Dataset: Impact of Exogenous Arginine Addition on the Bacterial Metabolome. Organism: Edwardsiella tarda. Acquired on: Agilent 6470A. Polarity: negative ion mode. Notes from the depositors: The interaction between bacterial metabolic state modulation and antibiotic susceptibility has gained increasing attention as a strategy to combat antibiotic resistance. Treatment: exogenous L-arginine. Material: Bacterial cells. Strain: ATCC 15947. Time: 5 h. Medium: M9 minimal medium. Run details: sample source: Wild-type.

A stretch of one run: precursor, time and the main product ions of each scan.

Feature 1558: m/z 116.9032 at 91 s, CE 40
(99.925,100)
(100.925,8)
(116.907,8)

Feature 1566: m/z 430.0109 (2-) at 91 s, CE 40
(68.444,4)
(78.958,100)
(84.354,4)
(111.617,4)
(132.658,4)
(139.095,4)
(188.423,4)
(215.380,5)
(221.182,19)
(599.205,5)
(768.768,4)
(781.074,9)

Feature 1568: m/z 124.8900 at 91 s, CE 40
(89.049,10)
(97.028,17)
(122.893,18)
(124.892,100)

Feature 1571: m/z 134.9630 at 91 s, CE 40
(75.007,65)
(99.924,100)

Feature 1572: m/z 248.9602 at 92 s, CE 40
(92.918,87)
(99.924,100)
(112.984,87)
(115.919,31)
(116.927,28)
(136.909,78)
(180.898,62)
(192.928,25)
(203.876,29)

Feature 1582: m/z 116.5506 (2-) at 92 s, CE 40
(99.925,100)
(219.216,4)

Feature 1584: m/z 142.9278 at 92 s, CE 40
(75.007,100)
(98.905,5)
(104.081,4)
(114.987,12)

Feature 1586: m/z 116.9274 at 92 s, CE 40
(99.925,17)
(100.925,2)
(116.928,100)

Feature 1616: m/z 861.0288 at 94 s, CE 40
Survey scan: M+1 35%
(96.085,72)
(110.854,75)
(179.156,76)
(498.884,91)
(577.469,80)
(861.025,100)

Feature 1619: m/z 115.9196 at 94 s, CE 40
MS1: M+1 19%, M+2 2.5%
(73.029,1)
(99.925,100)
(115.920,72)

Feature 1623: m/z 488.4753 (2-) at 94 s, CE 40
(68.070,28)
(73.030,35)
(78.958,52)
(84.672,29)
(92.793,33)
(99.666,35)
(129.834,31)
(134.046,60)
(137.751,34)
(145.439,33)
(221.083,73)
(221.109,100)
(256.416,32)
(324.351,34)
(352.854,43)
(435.462,42)
(555.346,40)
(685.611,34)

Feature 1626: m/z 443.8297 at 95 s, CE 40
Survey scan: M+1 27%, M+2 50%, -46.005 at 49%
(52.928,40)
(88.891,43)
(103.919,63)
(286.326,47)
(307.855,100)
(354.062,54)
(424.332,56)
